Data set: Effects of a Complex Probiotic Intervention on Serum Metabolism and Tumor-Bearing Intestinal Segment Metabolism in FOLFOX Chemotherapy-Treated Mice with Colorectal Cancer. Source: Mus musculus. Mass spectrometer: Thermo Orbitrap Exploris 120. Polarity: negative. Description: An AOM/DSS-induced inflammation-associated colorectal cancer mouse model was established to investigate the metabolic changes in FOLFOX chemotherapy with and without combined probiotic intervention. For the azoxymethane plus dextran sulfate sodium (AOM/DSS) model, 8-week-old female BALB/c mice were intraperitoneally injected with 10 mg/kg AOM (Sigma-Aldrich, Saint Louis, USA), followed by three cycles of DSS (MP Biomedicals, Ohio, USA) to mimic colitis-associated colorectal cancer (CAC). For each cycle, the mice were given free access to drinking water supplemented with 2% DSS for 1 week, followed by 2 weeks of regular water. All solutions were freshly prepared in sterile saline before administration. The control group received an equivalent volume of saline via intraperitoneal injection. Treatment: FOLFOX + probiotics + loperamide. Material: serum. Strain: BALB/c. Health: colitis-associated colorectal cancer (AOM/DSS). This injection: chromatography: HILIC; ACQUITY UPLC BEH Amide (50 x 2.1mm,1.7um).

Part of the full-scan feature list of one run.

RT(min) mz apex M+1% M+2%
1.98 1043.604 1.1e6 - -
1.98 494.322 8.3e5 - -
1.98 522.390 4.4e5 - -
1.98 75.008 2.9e5 - -
1.99 116.631 1.8e6 - -
1.99 409.234 1.2e6 - -
1.99 116.742 1.0e6 - -
1.99 138.587 8.2e5 - -
1.99 989.652 4.8e5 - -
1.99 248.092 4.1e5 - -
1.99 760.510 3.9e5 - -
1.99 85.029 3.5e5 - -
1.99 116.854 3.2e5 - -
1.99 99.008 3.1e5 - -
2.00 568.395 1.4e6 43 -
2.00 831.500 1.2e6 78 -
2.00 904.563 7.7e5 - -
2.00 136.891 6.1e5 - -
2.00 576.330 5.0e5 - -
2.00 1035.656 5.0e5 - -
2.00 1131.679 4.2e5 - -
2.00 123.902 3.8e5 - -
2.00 158.082 3.8e5 - -
2.00 598.371 3.5e5 - -
2.00 179.988 2.9e5 - -
2.00 122.975 2.7e5 - -
2.01 119.034 2.0e6 - -
2.01 117.055 1.9e6 - -
2.01 652.321 1.7e6 - -
2.01 807.499 1.3e6 65 -
2.01 103.035 6.9e5 - -
2.01 612.302 5.3e5 - -
2.01 101.024 5.2e5 - -
2.01 87.045 4.7e5 - -
2.01 109.040 4.6e5 - -
2.01 245.092 4.0e5 - -
2.01 999.636 3.7e5 - -
2.01 106.041 3.3e5 - -
2.01 300.066 3.0e5 - -
2.01 94.980 2.9e5 - -
